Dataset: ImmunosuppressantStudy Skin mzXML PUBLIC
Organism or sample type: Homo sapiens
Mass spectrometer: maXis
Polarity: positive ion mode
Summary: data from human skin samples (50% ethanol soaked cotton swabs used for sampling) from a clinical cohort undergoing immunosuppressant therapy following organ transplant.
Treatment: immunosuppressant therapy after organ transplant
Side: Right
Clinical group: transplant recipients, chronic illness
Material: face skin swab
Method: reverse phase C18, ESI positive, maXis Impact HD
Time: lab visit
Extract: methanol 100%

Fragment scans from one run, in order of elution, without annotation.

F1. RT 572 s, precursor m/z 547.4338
- LARGE: 263.1619 / 547.4363 / 264.1659
- SMALL: 544.5710 / 545.5803 / 545.4089 / 545.4698 / 298.3482 / 217.1191 / 265.1693 / 263.1073 / 177.1627 / 109.0962 / 294.3144

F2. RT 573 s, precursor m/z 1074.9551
- LARGE: 133.0867 / 207.1054 / 163.0799 / 147.0483 / 119.0539 / 251.1319 / 177.1129 / 89.0622 / 189.0963 / 239.0948 / 299.0600 / 145.0683 / 295.1600 / 355.0679 / 159.1031 / 191.0760 / 252.1323
- SMALL: 120.0563

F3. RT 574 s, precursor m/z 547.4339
- LARGE: 263.1614 / 547.4266 / 545.4139 / 298.3467
- SMALL: 544.5689 / 264.1625 / 544.4070 / 331.1130 / 135.1180 / 192.1435 / 185.0903 / 179.1086 / 215.9721 / 97.1045 / 237.9567 / 279.1247 / 444.3199 / 163.1358

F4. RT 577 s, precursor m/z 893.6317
- LARGE: 893.6354 / 327.2544
- SMALL: 749.5145 / 328.2591 / 527.3889 / 528.4004 / 197.1333 / 151.1117 / 147.1188 / 729.5368 / 145.0693 / 249.1820 / 539.3619 / 750.5288 / 244.1559 / 583.4506 / 147.0523 / 185.1338

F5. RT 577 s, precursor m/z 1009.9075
- LARGE: 133.0865 / 147.0478 / 207.1057 / 119.0537 / 163.0792 / 251.1313 / 227.2011 / 89.0611 / 177.1153 / 239.0947 / 167.0573 / 295.1580 / 233.1207 / 189.0965 / 225.0441 / 221.1364 / 145.0703 / 221.0850

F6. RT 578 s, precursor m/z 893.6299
- LARGE: 893.6306 / 327.2541
- SMALL: 117.0932 / 749.5159 / 527.3961 / 147.0485 / 133.0915 / 328.2568 / 505.3459 / 283.2675 / 750.5309 / 890.6299 / 891.6298 / 528.3943 / 728.5538 / 311.2905 / 159.1142 / 313.2040

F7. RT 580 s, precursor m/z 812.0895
- LARGE: 173.1553 / 115.1125 / 289.2339 / 487.3217 / 233.1717 / 231.1962 / 369.2643 / 371.2327 / 501.2849 / 810.5428 / 809.6314 / 117.0902 / 165.0593 / 429.2947 / 619.4460 / 473.3045 / 485.2956 / 109.0669

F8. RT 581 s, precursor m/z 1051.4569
- LARGE: 147.0481 / 207.1047 / 119.0532 / 133.0874 / 163.0797 / 251.1309 / 177.1134 / 89.0609 / 189.0942 / 167.0550 / 208.1057 / 295.1558 / 145.0695 / 355.0688 / 239.0966 / 159.1038 / 299.0637 / 429.0914

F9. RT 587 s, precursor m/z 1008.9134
- LARGE: 133.0874 / 207.1064 / 163.0795 / 251.1308 / 147.0482 / 119.0544 / 89.0605 / 177.1124 / 189.0942 / 355.0714 / 145.0669 / 191.0733 / 239.0952 / 225.0447 / 165.0591 / 167.0574 / 120.0551 / 221.1392

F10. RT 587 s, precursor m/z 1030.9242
- LARGE: 133.0872 / 163.0786 / 207.1054 / 119.0535 / 251.1311 / 147.0479 / 177.1136 / 189.0958 / 159.1004 / 89.0620 / 87.0464 / 227.2016 / 355.0697 / 223.0667 / 295.1586 / 145.0702 / 148.0496 / 299.0629

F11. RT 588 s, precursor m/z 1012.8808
- LARGE: 1012.8865 / 147.0496 / 133.0872 / 283.2640 / 251.1298 / 207.1056 / 119.0539 / 227.2013 / 163.0787 / 89.0599 / 87.0463 / 299.0596 / 255.2310 / 191.0721 / 225.0415 / 189.0937 / 239.0938 / 75.0285

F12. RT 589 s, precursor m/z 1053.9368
- LARGE: 207.1051 / 251.1309 / 119.0540 / 147.0485 / 163.0799 / 133.0869 / 89.0612 / 177.1135 / 189.0958 / 159.1018 / 239.0954 / 167.0553 / 299.0640 / 191.0738 / 225.0435 / 145.0690
- SMALL: 1053.9384 / 295.1572

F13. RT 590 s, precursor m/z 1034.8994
- LARGE: 1034.8975 / 1033.3993 / 119.0545 / 133.0859 / 1032.5413 / 147.0497 / 207.1044 / 163.0829 / 89.0610 / 251.1343 / 225.0458 / 1031.5449 / 177.1114 / 239.0955 / 191.0714 / 165.0596
- SMALL: 208.1058 / 148.0560

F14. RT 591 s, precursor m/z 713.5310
- LARGE: 401.2298 / 713.5347 / 402.2310
- SMALL: 403.2404 / 431.2777 / 399.2191 / 177.1119 / 375.2157 / 329.1373 / 359.2180 / 135.0856 / 281.2454 / 385.2261 / 711.5294 / 197.0800 / 425.2571 / 179.1165 / 333.3016

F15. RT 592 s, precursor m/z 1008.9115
- LARGE: 147.0487 / 133.0876 / 207.1052 / 119.0539 / 163.0801 / 177.1142 / 89.0619 / 251.1324 / 167.0598 / 191.0753 / 299.0637 / 195.0507 / 255.2328 / 115.0764 / 90.0644 / 189.0941
- SMALL: 225.0444 / 239.0959

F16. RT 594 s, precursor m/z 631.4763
- LARGE: 347.2175 / 209.0786 / 631.4710 / 348.2208 / 307.2580
- SMALL: 319.1865 / 283.2588 / 291.1562 / 309.2769 / 210.0812 / 629.5021 / 281.2520 / 305.1725 / 123.0435 / 163.1494 / 181.0882 / 627.7896 / 301.1546

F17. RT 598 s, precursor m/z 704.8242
- LARGE: 226.9514 / 362.9285 / 158.9647
- SMALL: 294.9389 / 430.9111 / 90.9788 / 227.9538 / 298.8665 / 135.1178 / 467.0993 / 365.0311 / 252.8848 / 363.9433 / 87.0436 / 135.0761 / 247.1705 / 298.9819 / 417.2333
